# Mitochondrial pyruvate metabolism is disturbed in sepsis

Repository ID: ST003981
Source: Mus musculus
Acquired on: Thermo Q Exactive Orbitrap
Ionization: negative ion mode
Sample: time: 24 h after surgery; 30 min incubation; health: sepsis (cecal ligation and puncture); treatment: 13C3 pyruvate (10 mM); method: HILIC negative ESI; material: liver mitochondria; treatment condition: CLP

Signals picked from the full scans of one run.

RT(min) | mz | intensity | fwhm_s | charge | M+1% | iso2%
21.75 | 171.102 | 5.2e6 | 39 | 1 | 9 | -
21.75 | 184.097 | 4.5e6 | 22 | 1 | 10 | -
21.77 | 277.154 | 1.7e6 | 17 | 1 | 16 | -
21.78 | 317.206 | 5.2e5 | 32 | - | - | -
21.82 | 130.944 | 1.3e7 | 3 | - | - | -
21.82 | 441.296 | 5.1e5 | 15 | - | - | -
21.83 | 274.165 | 1.7e6 | 29 | - | - | -
21.85 | 230.139 | 1.3e6 | 27 | - | - | -
21.87 | 156.103 | 1.3e7 | 39 | 1 | 9 | -
21.87 | 288.180 | 1.2e7 | 36 | 1 | 15 | -
21.87 | 192.139 | 1.5e6 | 28 | - | - | -
21.89 | 280.154 | 7.9e5 | 39 | - | - | -
21.89 | 264.136 | 6.3e5 | 35 | - | - | -
21.95 | 194.118 | 6.4e5 | 30 | - | - | -
22.06 | 311.138 | 9.4e5 | 16 | - | - | -
22.08 | 272.185 | 5.7e6 | 24 | 1 | 15 | -
22.08 | 211.097 | 4.9e5 | 34 | - | - | -
22.13 | 285.225 | 6.5e5 | 28 | - | - | -
22.16 | 159.122 | 6.2e5 | 37 | - | - | -
22.17 | 284.222 | 3.9e6 | 28 | - | - | -
22.17 | 198.113 | 2.2e6 | 65 | - | - | -
22.17 | 273.181 | 6.7e5 | 25 | - | - | -
22.17 | 325.248 | 5.4e5 | 29 | - | - | -
22.18 | 199.097 | 8.6e5 | 34 | - | - | -
22.19 | 154.124 | 7.9e5 | 27 | - | - | -
22.20 | 130.944 | 1.3e7 | 22 | - | - | -
22.20 | 158.118 | 7.1e6 | 77 | - | - | -
22.20 | 268.118 | 3.4e6 | 52 | - | - | -
22.21 | 168.139 | 2.0e6 | 16 | 1 | 11 | -
22.21 | 125.061 | 2.0e6 | 55 | 1 | 8 | -
22.22 | 230.102 | 5.3e6 | 19 | 1 | 11 | -
22.22 | 185.081 | 3.0e6 | 51 | 1 | 13 | -
22.23 | 286.237 | 2.2e6 | 29 | - | - | -
22.26 | 766.105 | 2.4e6 | 14 | 1 | 25 | -
22.26 | 382.548 | 1.6e6 | 15 | - | - | -
22.27 | 227.176 | 1.5e6 | 29 | 1 | 14 | -
22.29 | 201.124 | 1.3e6 | 20 | - | - | -
22.29 | 174.113 | 1.2e6 | 36 | - | - | -
22.30 | 224.128 | 4.4e6 | 57 | - | - | -
22.31 | 231.170 | 5.2e5 | 24 | - | - | -
22.32 | 269.087 | 8.8e6 | 28 | - | - | -
22.32 | 196.061 | 4.2e6 | 16 | - | - | -
22.36 | 226.108 | 1.7e6 | 64 | 1 | 12 | -
22.38 | 130.944 | 1.3e7 | 6 | - | - | -
22.38 | 255.134 | 6.1e5 | 20 | - | - | -
22.39 | 286.128 | 8.2e5 | 85 | - | - | -
22.39 | 225.132 | 5.6e5 | 37 | - | - | -
22.42 | 168.989 | 1.1e6 | 15 | - | - | -
22.43 | 130.944 | 1.4e7 | 4 | - | - | -
22.43 | 240.123 | 5.1e6 | 55 | 1 | 13 | -
22.43 | 212.979 | 6.3e5 | 13 | - | - | -
22.44 | 142.087 | 3.8e6 | 29 | 1 | 8 | -
22.44 | 254.085 | 8.3e5 | 20 | - | - | -
22.46 | 237.160 | 9.3e5 | 21 | - | - | -
22.48 | 314.268 | 7.5e5 | 18 | - | - | -
22.49 | 283.165 | 6.1e5 | 21 | - | - | -
22.50 | 213.124 | 2.4e6 | 18 | - | - | -
22.50 | 283.117 | 1.0e6 | 18 | 1 | 16 | -
22.51 | 274.201 | 1.3e6 | 39 | - | - | -
22.55 | 352.156 | 1.0e6 | 104 | - | - | -
22.57 | 266.138 | 1.4e6 | 26 | 1 | 15 | -
22.58 | 191.019 | 9.8e5 | 42 | - | - | -
22.59 | 209.165 | 7.4e6 | 25 | 1 | 13 | -
22.60 | 100.933 | 9.5e6 | 44 | - | - | -
22.60 | 201.076 | 1.8e6 | 17 | - | - | -
22.61 | 810.122 | 3.0e6 | 12 | 1 | 24 | -
22.61 | 404.557 | 1.5e6 | 12 | - | - | -
22.61 | 271.246 | 9.7e5 | 28 | - | - | -
22.61 | 808.115 | 6.1e5 | 13 | - | - | -
22.65 | 99.009 | 1.0e6 | 6 | - | - | -
22.66 | 130.944 | 1.4e7 | 5 | - | - | -
22.66 | 271.056 | 6.4e5 | 14 | - | - | -
22.68 | 270.243 | 6.0e6 | 28 | - | - | -
22.68 | 209.129 | 6.1e5 | 19 | - | - | -
22.69 | 356.205 | 8.1e5 | 25 | - | - | -
22.73 | 228.159 | 1.5e7 | 39 | 1 | 14 | -
22.73 | 260.149 | 7.6e6 | 15 | 1 | 14 | -
22.73 | 185.129 | 1.3e6 | 18 | - | - | -
22.73 | 264.123 | 1.2e6 | 20 | - | - | -
22.74 | 212.137 | 7.6e5 | 25 | - | - | -
22.76 | 99.009 | 9.7e5 | 3 | - | - | -
22.77 | 178.087 | 9.7e5 | 25 | - | - | -
22.79 | 85.029 | 2.2e6 | 116 | - | - | -
22.79 | 115.076 | 1.9e6 | 21 | - | - | -
22.79 | 230.175 | 1.4e6 | 25 | - | - | -
22.80 | 139.113 | 6.1e5 | 16 | - | - | -
22.82 | 142.095 | 1.8e6 | 21 | - | - | -
22.82 | 278.115 | 1.4e6 | 18 | 1 | 14 | 33
22.82 | 274.128 | 1.1e6 | 52 | - | - | -
22.83 | 127.076 | 5.0e6 | 24 | 1 | 7 | -
22.83 | 284.185 | 2.9e6 | 18 | 1 | 18 | -
22.83 | 183.102 | 2.8e6 | 16 | 1 | 11 | -
22.83 | 113.061 | 2.5e6 | 27 | - | - | -
22.83 | 302.159 | 1.1e6 | 28 | - | - | -
22.83 | 330.154 | 7.1e5 | 20 | - | - | -
22.84 | 258.133 | 1.2e7 | 20 | 1 | 14 | -
22.87 | 358.057 | 5.7e5 | 16 | - | - | -
22.89 | 450.070 | 5.5e5 | 15 | - | - | -
22.91 | 327.263 | 2.0e6 | 18 | - | - | -
22.92 | 210.077 | 1.1e7 | 15 | 1 | 11 | 2
22.92 | 212.135 | 6.6e5 | 5 | - | - | -
22.93 | 254.102 | 1.2e6 | 35 | - | - | -
22.95 | 73.029 | 4.7e6 | 5 | - | - | -
22.95 | 156.139 | 1.8e6 | 15 | 1 | 12 | -
22.95 | 125.097 | 7.9e5 | 29 | - | - | -
22.95 | 471.270 | 7.7e5 | 13 | 1 | 26 | -
22.96 | 441.259 | 6.1e5 | 10 | - | - | -
22.97 | 169.087 | 2.3e6 | 18 | 1 | 10 | -
22.98 | 422.202 | 1.2e6 | 14 | - | - | -
22.99 | 455.275 | 1.4e6 | 14 | 1 | 27 | -
23.00 | 425.264 | 1.6e6 | 10 | 1 | 24 | -
23.00 | 441.295 | 9.5e5 | 14 | 1 | 31 | -
23.00 | 328.047 | 7.0e5 | 16 | - | - | -
23.01 | 294.130 | 8.9e5 | 14 | - | - | -
23.02 | 128.108 | 1.2e7 | 3 | - | - | -
23.02 | 285.180 | 1.4e6 | 32 | 1 | 17 | -
23.03 | 213.132 | 7.4e6 | 16 | 1 | 5 | 3
23.03 | 212.123 | 4.8e5 | 12 | - | - | -
23.04 | 73.029 | 6.4e6 | 15 | 1 | 3 | -
23.04 | 188.092 | 1.9e6 | 36 | - | - | -
23.04 | 237.123 | 5.4e5 | 18 | - | - | -
23.07 | 469.291 | 2.1e6 | 14 | - | - | -
23.08 | 439.280 | 4.1e6 | 11 | 1 | 24 | -
23.08 | 467.275 | 5.9e5 | 17 | - | - | -
23.08 | 497.322 | 4.9e5 | 17 | - | - | -
23.08 | 461.262 | 4.8e5 | 9 | - | - | -
23.10 | 511.338 | 6.3e5 | 21 | - | - | -
23.11 | 455.311 | 1.8e6 | 15 | 1 | 29 | -
23.11 | 322.131 | 1.3e6 | 17 | - | - | -
23.11 | 470.294 | 5.5e5 | 14 | - | - | -
23.11 | 239.147 | 5.0e5 | 79 | - | - | -
23.12 | 226.139 | 2.1e6 | 9 | - | - | -
23.12 | 226.150 | 2.1e6 | 12 | 1 | 13 | 94
23.12 | 475.278 | 7.5e5 | 12 | - | - | -
23.12 | 220.133 | 7.2e5 | 28 | - | - | -
23.12 | 226.153 | 6.1e5 | 21 | - | - | -
23.13 | 453.295 | 8.0e6 | 13 | 1 | 27 | -
23.13 | 227.141 | 1.5e6 | 14 | - | - | -
23.13 | 415.243 | 5.1e5 | 15 | - | - | -
23.14 | 226.151 | 2.0e6 | 7 | 1 | 14 | -
23.14 | 308.146 | 1.8e6 | 17 | - | - | -
23.15 | 436.218 | 2.9e6 | 18 | 1 | 15 | -
23.15 | 226.138 | 2.4e6 | 13 | - | - | -
23.15 | 100.933 | 1.0e7 | 23 | - | - | -
23.15 | 99.009 | 1.1e6 | 21 | - | - | -
23.16 | 209.105 | 9.7e5 | 29 | - | - | -
23.16 | 241.107 | 6.3e5 | 43 | - | - | -
23.16 | 172.134 | 5.4e5 | 24 | - | - | -
23.17 | 481.291 | 1.3e6 | 15 | 1 | 29 | -
23.17 | 508.347 | 5.4e5 | 14 | - | - | -
23.18 | 328.247 | 9.7e5 | 24 | - | - | -
23.19 | 260.149 | 1.1e7 | 17 | 1 | 13 | -
23.19 | 270.243 | 5.5e6 | 22 | 1 | 17 | -
23.19 | 255.142 | 5.3e6 | 16 | - | - | -
23.19 | 238.144 | 3.5e6 | 78 | - | - | -
23.19 | 129.092 | 1.6e6 | 52 | - | - | -
23.19 | 525.354 | 1.0e6 | 18 | - | - | -
23.19 | 580.433 | 6.4e5 | 11 | - | - | -
23.20 | 353.278 | 7.5e6 | 18 | - | - | -
23.20 | 223.144 | 5.2e6 | 18 | 1 | 12 | -
23.21 | 225.100 | 7.2e5 | 14 | - | - | -
23.22 | 165.055 | 5.8e5 | 15 | - | - | -
23.23 | 130.944 | 1.5e7 | 52 | - | - | -
23.23 | 450.296 | 5.6e5 | 11 | - | - | -
23.23 | 493.327 | 5.0e5 | 18 | - | - | -
23.24 | 507.343 | 1.8e6 | 15 | - | - | -
23.24 | 354.282 | 1.6e6 | 17 | - | - | -
23.24 | 354.063 | 1.0e6 | 14 | - | - | -
23.27 | 244.118 | 1.5e6 | 22 | - | - | -
23.30 | 201.113 | 1.8e6 | 22 | - | - | -
23.31 | 116.928 | 9.5e6 | 3 | - | - | -
23.31 | 282.133 | 3.7e6 | 16 | - | - | -
23.31 | 271.154 | 9.6e5 | 22 | - | - | -
23.31 | 262.180 | 9.3e5 | 25 | - | - | -
23.31 | 315.118 | 7.1e5 | 17 | - | - | -
23.32 | 211.133 | 7.8e6 | 7 | - | - | -
23.34 | 325.175 | 6.9e5 | 21 | - | - | -
23.34 | 283.137 | 5.7e5 | 14 | - | - | -
23.36 | 372.201 | 8.8e5 | 24 | 1 | 23 | -
23.37 | 228.159 | 8.7e6 | 55 | - | - | -
23.37 | 301.212 | 1.3e6 | 25 | - | - | -
23.37 | 224.092 | 1.2e6 | 18 | - | - | -
23.37 | 300.144 | 1.1e6 | 43 | - | - | -
23.40 | 314.159 | 1.2e6 | 64 | - | - | -
23.40 | 241.191 | 9.2e5 | 37 | - | - | -
23.41 | 210.113 | 5.5e6 | 17 | 1 | 12 | -
23.41 | 180.103 | 2.2e6 | 19 | - | - | -
23.41 | 99.009 | 9.0e5 | 11 | - | - | -
23.41 | 185.118 | 7.0e5 | 34 | - | - | -
23.42 | 314.196 | 2.2e6 | 23 | 1 | 19 | -
23.44 | 244.154 | 4.5e6 | 24 | - | - | -
23.47 | 139.076 | 4.9e6 | 20 | 1 | 9 | -
23.47 | 245.158 | 5.7e5 | 18 | - | - | -
23.49 | 298.164 | 1.5e6 | 70 | 1 | 20 | -
23.49 | 282.206 | 1.4e6 | 33 | - | - | -
23.50 | 379.295 | 1.1e6 | 18 | - | - | -
23.50 | 258.170 | 9.9e5 | 36 | - | - | -
23.51 | 343.258 | 2.5e6 | 32 | 1 | 20 | -
23.51 | 342.226 | 9.9e5 | 35 | - | - | -
23.52 | 251.115 | 8.7e5 | 17 | - | - | -
23.52 | 198.088 | 7.0e5 | 14 | - | - | -
23.52 | 216.131 | 5.6e5 | 16 | - | - | -
23.54 | 283.238 | 8.1e5 | 31 | - | - | -
23.56 | 196.097 | 1.9e6 | 33 | 1 | 11 | -
23.56 | 339.299 | 1.2e6 | 30 | - | - | -
23.57 | 100.933 | 1.0e7 | 51 | - | - | -
23.57 | 116.928 | 9.9e6 | 51 | - | - | -
23.57 | 159.102 | 8.7e6 | 52 | - | - | -
23.57 | 90.019 | 5.4e6 | 508 | - | - | -
23.57 | 215.128 | 4.3e6 | 16 | - | - | -
23.57 | 223.082 | 1.1e6 | 131 | - | - | -
23.57 | 99.009 | 9.6e5 | 5 | - | - | -
23.59 | 329.206 | 5.1e5 | 24 | - | - | -
23.62 | 206.118 | 2.8e6 | 21 | - | - | -
23.64 | 266.175 | 1.2e7 | 18 | 1 | 17 | -
23.64 | 99.009 | 9.2e5 | 12 | - | - | -
23.65 | 127.113 | 1.5e6 | 17 | - | - | -
23.65 | 316.166 | 7.1e5 | 18 | 1 | 29 | -
23.66 | 156.103 | 1.2e7 | 39 | - | - | -
23.68 | 340.210 | 1.4e7 | 48 | 1 | 21 | -
23.68 | 212.165 | 7.9e6 | 26 | 1 | 14 | -
23.68 | 295.201 | 7.6e5 | 29 | - | - | -
23.69 | 238.108 | 1.0e6 | 23 | - | - | -
23.73 | 208.097 | 6.7e5 | 47 | - | - | -
23.74 | 168.139 | 1.1e6 | 32 | - | - | -
23.76 | 252.087 | 5.3e5 | 16 | - | - | -
23.77 | 343.185 | 6.9e5 | 17 | - | - | -
23.78 | 220.097 | 1.9e6 | 13 | 1 | 13 | -
23.78 | 264.123 | 1.4e6 | 19 | - | - | -
23.78 | 224.165 | 1.4e6 | 22 | - | - | -
23.79 | 399.321 | 4.1e6 | 31 | 1 | 26 | -
23.80 | 411.321 | 1.2e6 | 17 | - | - | -
23.80 | 229.144 | 6.1e5 | 52 | - | - | -
23.81 | 184.097 | 2.0e6 | 20 | - | - | -
23.82 | 270.133 | 6.0e6 | 21 | 1 | 14 | -
23.82 | 207.150 | 2.6e6 | 30 | 1 | 13 | -
23.83 | 253.155 | 2.8e6 | 28 | - | - | -
23.83 | 142.095 | 9.2e5 | 20 | - | - | -
23.85 | 300.180 | 8.9e6 | 18 | 1 | 17 | -
23.85 | 287.196 | 9.0e5 | 20 | - | - | -
23.86 | 213.113 | 6.3e6 | 14 | 1 | 12 | -
23.86 | 123.081 | 1.4e6 | 18 | - | - | -
23.87 | 141.092 | 1.0e7 | 28 | - | - | -
23.87 | 222.149 | 2.6e6 | 26 | 1 | 15 | -
23.87 | 169.123 | 1.0e6 | 15 | - | - | -
23.88 | 260.149 | 5.3e6 | 15 | 1 | 14 | -
23.88 | 274.128 | 1.3e6 | 30 | - | - | -
23.88 | 285.253 | 6.6e5 | 17 | - | - | -
23.89 | 313.211 | 2.8e6 | 20 | - | - | -
23.92 | 242.175 | 8.0e6 | 19 | 1 | 14 | -
23.92 | 272.149 | 1.4e6 | 23 | - | - | -
23.93 | 242.145 | 1.7e6 | 6 | - | - | -
23.93 | 192.139 | 1.0e6 | 29 | - | - | -
23.93 | 225.113 | 5.3e5 | 34 | - | - | -
23.94 | 99.009 | 9.3e5 | 21 | - | - | -
23.95 | 242.132 | 2.3e6 | 7 | - | - | -
23.95 | 242.129 | 1.0e6 | 11 | - | - | -
23.95 | 253.191 | 6.8e5 | 18 | - | - | -
23.95 | 242.127 | 5.9e5 | 11 | - | - | -
23.96 | 483.306 | 1.8e6 | 11 | 1 | 26 | -
23.97 | 471.306 | 8.1e5 | 18 | - | - | -
23.98 | 224.092 | 2.3e6 | 16 | 1 | 13 | -
23.98 | 485.322 | 1.2e6 | 14 | 1 | 31 | -
23.99 | 196.134 | 5.6e6 | 19 | 1 | 13 | -
23.99 | 242.145 | 2.4e6 | 13 | - | - | -
24.00 | 171.158 | 1.6e6 | 15 | - | - | -
24.00 | 483.270 | 6.0e5 | 13 | - | - | -
24.01 | 557.344 | 9.6e5 | 15 | 1 | 29 | -
24.01 | 507.268 | 5.3e5 | 13 | - | - | -
24.02 | 452.213 | 3.2e6 | 17 | - | - | -
24.02 | 324.140 | 1.5e6 | 14 | - | - | -
24.02 | 327.263 | 1.0e6 | 26 | - | - | -
24.02 | 97.066 | 5.9e5 | 17 | - | - | -
24.02 | 283.173 | 4.9e5 | 37 | - | - | -
24.03 | 342.062 | 4.6e6 | 17 | 1 | 11 | -
24.03 | 198.149 | 2.1e6 | 19 | - | - | -
24.03 | 114.092 | 1.8e6 | 19 | - | - | -
24.03 | 140.108 | 1.6e6 | 17 | - | - | -
24.03 | 305.134 | 7.5e5 | 15 | - | - | -
24.04 | 537.317 | 1.5e6 | 13 | 1 | 37 | -
24.04 | 243.136 | 1.5e6 | 16 | - | - | -
24.04 | 299.232 | 6.3e5 | 26 | - | - | -
24.05 | 354.190 | 1.4e6 | 18 | - | - | -
24.06 | 242.146 | 2.3e6 | 3 | - | - | -
24.06 | 274.201 | 2.1e6 | 17 | - | - | -
24.06 | 355.258 | 1.5e6 | 18 | 1 | 25 | -
24.06 | 242.149 | 8.4e5 | 11 | - | - | -
24.06 | 242.151 | 5.5e5 | 11 | - | - | -
24.07 | 270.090 | 1.3e6 | 132 | - | - | -
24.07 | 453.216 | 5.3e5 | 12 | - | - | -
24.08 | 338.126 | 5.6e5 | 16 | - | - | -
24.08 | 223.144 | 2.0e6 | 14 | - | - | -
24.08 | 513.354 | 1.1e6 | 13 | 1 | 39 | -
24.10 | 269.087 | 1.4e7 | 122 | - | - | -
24.10 | 251.131 | 6.2e5 | 14 | - | - | -
24.11 | 527.333 | 6.4e5 | 16 | - | - | -
24.14 | 73.029 | 5.4e6 | 3 | - | - | -
24.14 | 209.066 | 4.1e6 | 134 | 1 | 7 | -
24.14 | 270.206 | 1.7e6 | 14 | - | - | -
24.14 | 330.226 | 1.6e6 | 15 | - | - | -
24.15 | 210.149 | 1.1e7 | 7 | - | - | -
24.15 | 270.086 | 1.5e6 | 132 | - | - | -
24.16 | 170.118 | 8.0e6 | 3 | - | - | -
24.17 | 271.084 | 9.8e5 | 129 | - | - | -
24.18 | 73.029 | 1.5e7 | 2 | - | - | -
24.19 | 281.185 | 1.2e6 | 17 | - | - | -
24.20 | 240.160 | 1.2e7 | 15 | 1 | 13 | -
24.20 | 497.358 | 9.4e5 | 15 | - | - | -
24.20 | 324.191 | 6.9e5 | 14 | - | - | -
24.22 | 467.312 | 1.3e6 | 19 | 1 | 28 | -
24.23 | 469.291 | 9.5e6 | 11 | 1 | 28 | 4
24.23 | 116.928 | 9.3e6 | 4 | - | - | -
24.23 | 199.133 | 1.0e6 | 20 | - | - | -
24.23 | 437.220 | 1.0e6 | 5 | - | - | -
24.23 | 491.273 | 9.5e5 | 10 | - | - | -
24.24 | 580.433 | 5.1e5 | 19 | - | - | -
24.25 | 521.322 | 1.4e6 | 17 | 1 | 36 | -
24.25 | 271.173 | 6.0e5 | 33 | - | - | -
24.26 | 297.180 | 1.7e6 | 18 | 1 | 20 | -
24.26 | 455.311 | 1.2e6 | 25 | - | - | -
24.26 | 541.348 | 1.1e6 | 32 | - | - | -
24.27 | 226.138 | 5.2e6 | 6 | - | - | -
24.27 | 128.108 | 4.1e6 | 5 | 1 | 9 | -
24.27 | 226.136 | 1.7e6 | 12 | - | - | -
24.27 | 469.327 | 1.0e6 | 37 | - | - | -
24.27 | 226.134 | 9.5e5 | 11 | - | - | -
24.27 | 497.322 | 5.8e5 | 26 | - | - | -
24.28 | 116.928 | 9.7e6 | 125 | - | - | -
24.28 | 226.132 | 7.0e5 | 9 | - | - | -
24.28 | 724.411 | 5.7e5 | 14 | - | - | -
24.28 | 228.150 | 5.6e6 | 18 | 1 | 12 | -
24.28 | 270.170 | 3.7e6 | 36 | - | - | -
24.28 | 326.068 | 1.7e6 | 13 | - | - | -
24.28 | 508.338 | 8.3e5 | 22 | - | - | -
24.28 | 493.327 | 6.2e5 | 23 | - | - | -
24.28 | 553.312 | 5.9e5 | 14 | - | - | -
24.28 | 388.195 | 5.5e5 | 22 | - | - | -
24.29 | 436.218 | 7.1e6 | 15 | 1 | 16 | 6
24.29 | 226.054 | 1.0e6 | 5 | - | - | -
24.29 | 284.102 | 6.1e5 | 29 | - | - | -
24.30 | 475.278 | 8.3e6 | 14 | - | - | -
24.30 | 226.150 | 4.0e6 | 11 | 1 | 8 | 10
24.30 | 523.338 | 1.5e6 | 35 | - | - | -
24.30 | 406.206 | 7.1e5 | 19 | - | - | -
24.31 | 322.131 | 1.4e6 | 20 | - | - | -
24.31 | 652.490 | 9.2e5 | 15 | 1 | 56 | -
24.31 | 311.121 | 6.5e5 | 17 | - | - | -
24.31 | 249.031 | 5.6e5 | 11 | - | - | -
24.32 | 326.159 | 8.6e5 | 28 | - | - | -
24.32 | 509.322 | 5.3e5 | 34 | - | - | -
24.32 | 628.282 | 5.0e5 | 25 | - | - | -
24.33 | 182.154 | 2.5e6 | 18 | - | - | -
24.33 | 476.281 | 1.8e6 | 15 | - | - | -
24.33 | 456.304 | 5.0e5 | 14 | - | - | -
24.34 | 308.146 | 4.2e6 | 23 | - | - | -
24.34 | 128.108 | 4.2e6 | 13 | - | - | -
24.34 | 227.141 | 3.2e6 | 10 | - | - | -
24.34 | 126.129 | 1.9e6 | 18 | - | - | -
24.35 | 262.120 | 1.3e6 | 20 | - | - | -
24.35 | 526.357 | 7.2e5 | 29 | - | - | -
24.37 | 226.139 | 3.5e6 | 8 | - | - | -
24.37 | 284.149 | 1.7e6 | 27 | - | - | -
24.37 | 226.154 | 1.1e6 | 9 | - | - | -
24.37 | 507.343 | 1.0e6 | 28 | 1 | 30 | -
24.37 | 453.312 | 6.8e5 | 14 | - | - | -
24.37 | 226.179 | 6.7e5 | 19 | - | - | -
24.37 | 309.149 | 6.4e5 | 22 | - | - | -
24.37 | 227.153 | 5.7e5 | 15 | - | - | -
24.38 | 324.120 | 9.9e5 | 19 | - | - | -
24.38 | 453.308 | 5.0e5 | 15 | - | - | -
24.40 | 226.150 | 4.1e6 | 9 | 1 | 12 | -
24.40 | 226.155 | 9.4e5 | 9 | - | - | -
24.41 | 226.108 | 8.2e5 | 9 | - | - | -
24.42 | 495.343 | 6.3e5 | 22 | - | - | -
24.43 | 258.133 | 8.1e6 | 16 | - | - | -
24.43 | 99.009 | 1.0e6 | 118 | - | - | -
24.44 | 101.024 | 9.7e6 | 63 | - | - | -
24.44 | 226.158 | 5.5e5 | 11 | - | - | -
24.46 | 512.333 | 1.6e6 | 15 | 1 | 29 | -
24.46 | 301.175 | 6.1e5 | 18 | - | - | -
24.48 | 259.137 | 1.1e6 | 15 | - | - | -
24.48 | 226.151 | 2.7e6 | 9 | - | - | -
24.50 | 200.129 | 3.7e6 | 17 | - | - | -
24.50 | 539.333 | 1.3e6 | 26 | - | - | -
24.52 | 285.180 | 1.3e6 | 30 | 1 | 17 | -
24.55 | 525.354 | 2.1e6 | 33 | - | - | -
24.56 | 574.386 | 9.0e5 | 13 | 1 | 34 | -
24.56 | 327.190 | 7.1e5 | 22 | - | - | -
24.58 | 370.258 | 4.9e5 | 25 | - | - | -
24.60 | 258.170 | 2.3e6 | 29 | - | - | -
24.61 | 567.457 | 8.8e5 | 15 | - | - | -
24.61 | 385.269 | 6.7e5 | 22 | - | - | -
24.62 | 312.126 | 1.2e6 | 13 | - | - | -
24.62 | 509.359 | 1.2e6 | 17 | - | - | -
24.63 | 301.248 | 6.5e5 | 22 | - | - | -
24.63 | 251.175 | 5.5e5 | 21 | - | - | -
24.64 | 311.168 | 6.2e5 | 25 | - | - | -
24.64 | 234.113 | 5.2e5 | 15 | - | - | -
24.65 | 399.321 | 1.3e7 | 32 | 1 | 24 | -
24.65 | 142.123 | 4.6e6 | 19 | - | - | -
